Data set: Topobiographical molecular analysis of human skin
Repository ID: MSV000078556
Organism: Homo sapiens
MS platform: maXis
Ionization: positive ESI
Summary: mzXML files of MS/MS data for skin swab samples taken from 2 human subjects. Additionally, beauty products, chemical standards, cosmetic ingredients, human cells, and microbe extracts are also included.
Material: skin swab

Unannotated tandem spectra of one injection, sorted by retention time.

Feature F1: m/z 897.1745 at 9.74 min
high [>25%]: 117.0896	173.1512	897.1765 | mid [5-25%]: 110.1061	115.1111	134.0998	150.9733	157.1271	161.1120	175.1325	193.1430	231.1948	232.1959	233.1743	243.1774	243.9438	249.1549	275.2245	289.2346	310.2800	365.1341	370.2676	414.8275	447.0171	482.3709	661.4738	830.4839	888.1497	888.6099	893.6077	895.5380	895.6533

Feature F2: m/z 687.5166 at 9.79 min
high [>25%]: 309.2796	687.5201 | mid [5-25%]: 115.1130	133.0876	177.1137	231.1943	255.2304	269.2467	283.2631	307.2636	310.2842	401.2264	684.4969	684.5490	685.3689	685.5030	685.5706	685.9897 | low [<5%]: 194.1584	247.2433	270.9765	349.1876	365.1383	683.8339	685.8444

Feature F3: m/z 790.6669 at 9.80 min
high [>25%]: 309.2773	790.6787 | mid [5-25%]: 121.1010	154.0990	157.0997	173.1490	185.1377	251.1254	261.1156	262.1446	268.2071	283.2610	292.1974	298.7377	301.7180	309.2234	310.2819	311.2915	323.2906	337.1016	365.1301	403.2597	417.2364	447.2762	475.3334	491.3477	503.2962	586.4348	710.6345	739.3690	747.5219	765.8809	771.5529	786.6334	788.5834	788.6619

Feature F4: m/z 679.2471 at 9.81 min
high [>25%]: 337.1039	365.1353	366.1372 | mid [5-25%]: 283.2621	338.1069	361.2404	367.1394	676.6055 | low [<5%]: 297.1689	379.2510

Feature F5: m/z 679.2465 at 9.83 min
high [>25%]: 337.1037	365.1353	366.1385 | mid [5-25%]: 283.2601	338.1070	367.1403	676.6074

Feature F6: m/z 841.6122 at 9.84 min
high [>25%]: 173.1534	838.6362	839.1370	839.6420	841.6141 | mid [5-25%]: 115.1093	117.0886	175.1367	231.1935	233.1750	262.2487	269.7183	291.2153	337.1032	408.3055	445.3194	664.6251	665.6225	682.6313	832.6966	837.6341 | low [<5%]: 146.1103	174.1680	214.1593	250.2099	272.6972	299.2812	330.2336	430.2871	506.9957	794.2147	821.4045	837.5891	839.0618	839.4360	839.7830

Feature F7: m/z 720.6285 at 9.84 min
high [>25%]: 115.1118	173.1530	231.1961	233.1733	269.7175	283.2614	289.2369	298.7405	381.1091	720.6354 | mid [5-25%]: 117.0891	174.1531	175.1312	177.0902	185.1365	214.1543	232.1863	241.2010	243.1740	249.2085	261.2069	270.2183	272.1945	291.2122	299.2420	307.2516	308.2418	327.7588	328.2603	347.2816	356.7834	368.2703	405.3185	414.8218	714.0400	714.5367

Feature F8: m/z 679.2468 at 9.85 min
high [>25%]: 337.1041	365.1352 | mid [5-25%]: 338.1062	366.1393 | low [<5%]: 283.2619	676.6071

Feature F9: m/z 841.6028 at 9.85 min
high [>25%]: 838.6334	839.1368	839.6401 | mid [5-25%]: 115.1125	117.0894	173.1541	175.1304	185.1307	231.1971	365.1377	628.6053	664.6312	682.6362	838.7906 | low [<5%]: 291.0842	349.2693	371.2325	381.1116	538.4240	665.6344	837.5933	838.4003

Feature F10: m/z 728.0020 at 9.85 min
high [>25%]: 725.0287	725.5295	726.0320	728.0071 | mid [5-25%]: 115.1099	117.0894	173.1528	725.5811 | low [<5%]: 231.2012	337.1030	369.2712	716.5161	717.5128	724.0494

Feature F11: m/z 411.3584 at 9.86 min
high [>25%]: 411.3608 | mid [5-25%]: 95.0836	105.0686	107.9699	108.0939	109.1008	126.1383	128.0569	132.9924	133.0658	135.0040	138.0165	141.1167	148.1214	149.0957	149.1297	150.9708	156.1021	161.0944	171.1170	174.9351	177.0876	187.1503	190.1348	191.0653	206.2017	219.2182	221.1605	252.0462	257.1949	275.2905	281.9941	293.1395	297.9175	345.7484	364.3006

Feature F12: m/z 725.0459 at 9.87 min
high [>25%]: 722.5519	723.0528 | mid [5-25%]: 115.1122	117.0907	173.1526	381.1069	714.0362	714.5433	715.0488 | low [<5%]: 175.1302	283.2589	284.2644	337.1052	722.3264

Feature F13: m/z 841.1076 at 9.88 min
high [>25%]: 838.6334	839.1357	841.1144 | mid [5-25%]: 97.1007	115.1108	117.0883	135.0038	173.1520	175.1401	231.1970	233.1759	241.2189	251.1632	269.7212	270.9732	280.2592	381.1081	430.2843	664.6221	665.6180	682.6274	838.9124 | low [<5%]: 121.1031	255.2347	256.1629	295.9168	311.2964	369.2660	409.3348	424.3241	485.3475	678.4190	830.1230

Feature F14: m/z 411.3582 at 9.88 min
high [>25%]: 411.3613 | mid [5-25%]: 95.0837	100.0815	107.0897	108.0857	123.1165	130.0762	155.0755	161.0970	164.1138	173.1360	175.1403	177.0891	191.1808	266.2552	275.2704	311.2089	396.4102	409.3845 | low [<5%]: 110.1061	136.0848	162.0952	175.1087	184.0680	193.1956	195.1264	211.1530	216.9208	270.9872	273.0223	285.0338	350.9732	357.2359	363.2773

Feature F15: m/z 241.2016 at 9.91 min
high [>25%]: 241.2033 | mid [5-25%]: 79.0292	105.0299	120.0836	121.1010	123.1157	134.9437	140.1431	140.8925	143.9985	153.1257	153.9929	155.9878	156.8880	158.9893	160.9481	170.9975	173.9767	184.8803	199.9569	200.0335	201.0443	201.9417	209.0608	215.0244	217.1256	222.0455	236.1174	237.1878	239.0958	239.2314

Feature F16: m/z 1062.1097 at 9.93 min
high [>25%]: 141.1125 | mid [5-25%]: 112.0854	142.1159	201.0977	214.9193	234.0687	261.9095	281.0666	283.0867	291.1887	307.0594	417.0776	417.7153	433.0338	443.0032	503.2824	549.7292	673.4358	684.4075	715.0289	860.7417	905.4087	957.1133	977.9472	999.4014	1025.2665	1044.8837 | low [<5%]: 107.0484	143.1146	144.0819	185.0482	412.8980	571.1194	682.7857	867.9720	1007.6077

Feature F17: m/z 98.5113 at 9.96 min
high [>25%]: 90.0105	90.9460

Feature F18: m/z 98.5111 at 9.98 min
high [>25%]: 80.0539	90.0068
